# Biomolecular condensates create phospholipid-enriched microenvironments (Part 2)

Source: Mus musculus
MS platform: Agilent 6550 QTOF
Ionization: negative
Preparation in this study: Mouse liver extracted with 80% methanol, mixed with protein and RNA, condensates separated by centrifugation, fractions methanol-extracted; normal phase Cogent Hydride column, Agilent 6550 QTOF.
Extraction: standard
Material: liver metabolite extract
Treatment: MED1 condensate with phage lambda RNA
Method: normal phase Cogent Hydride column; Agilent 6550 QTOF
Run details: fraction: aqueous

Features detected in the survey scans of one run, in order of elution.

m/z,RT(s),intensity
795.805,1374,3.1e4
361.899,1374,3.1e4
512.910,1374,2.3e4
706.843,1374,2.2e4
576.873,1374,2.0e4
510.878,1374,1.9e4
709.835,1374,1.7e4
557.866,1374,1.6e4
438.882,1374,1.6e4
559.865,1374,1.5e4
449.896,1374,1.4e4
752.799,1374,1.3e4
646.830,1374,1.2e4
261.919,1374,1.1e4
467.870,1374,1.0e4
783.819,1374,8.1e3
619.871,1374,7.1e3
275.936,1375,2.7e4
560.864,1375,2.2e4
558.863,1375,2.2e4
705.845,1375,2.1e4
769.809,1375,1.9e4
496.902,1375,1.9e4
794.807,1375,1.8e4
680.846,1375,1.6e4
395.871,1375,1.6e4
318.942,1375,1.6e4
812.811,1375,1.2e4
709.322,1375,1.1e4
502.883,1375,1.0e4
457.881,1375,9.9e3
377.911,1375,8.5e3
235.923,1375,8.2e3
916.785,1375,7.4e3
293.892,1376,3.4e4
187.974,1376,3.0e4
605.861,1376,2.4e4
427.883,1376,2.2e4
564.856,1376,1.8e4
570.845,1376,1.7e4
542.902,1376,1.6e4
492.369,1376,1.5e4
418.878,1376,1.4e4
616.880,1376,1.3e4
448.892,1376,1.3e4
200.953,1376,1.2e4
751.802,1376,1.2e4
592.850,1376,1.2e4
657.336,1376,1.2e4
650.825,1376,1.2e4
704.846,1376,1.1e4
470.865,1376,1.0e4
716.828,1376,8.5e3
643.838,1376,8.3e3
808.818,1376,7.1e3
173.958,1377,4.4e4
545.848,1377,3.4e4
796.803,1377,3.2e4
438.929,1377,2.9e4
378.943,1377,2.4e4
427.383,1377,2.1e4
553.361,1377,1.7e4
440.382,1377,1.6e4
542.856,1377,1.6e4
529.886,1377,1.3e4
508.881,1377,1.1e4
596.843,1377,1.0e4
673.824,1377,9.9e3
612.355,1377,9.1e3
898.781,1377,8.7e3
687.824,1377,8.4e3
901.776,1377,8.1e3
700.819,1377,7.4e3
568.858,1377,7.4e3
592.349,1377,7.1e3
260.956,1378,4.2e4
174.956,1378,3.7e4
363.933,1378,3.7e4
648.823,1378,3.6e4
647.826,1378,3.1e4
277.932,1378,2.0e4
770.806,1378,2.0e4
509.879,1378,1.9e4
392.929,1378,1.8e4
375.396,1378,1.6e4
798.802,1378,1.4e4
384.901,1378,1.2e4
491.870,1378,1.1e4
615.886,1378,1.1e4
155.948,1378,1.0e4
524.891,1378,8.8e3
767.813,1378,7.9e3
170.019,1378,7.5e3
628.864,1378,7.4e3
436.887,1378,7.3e3
724.844,1378,7.0e3
376.910,1379,2.7e4
381.978,1379,2.3e4
353.910,1379,2.1e4
318.889,1379,2.1e4
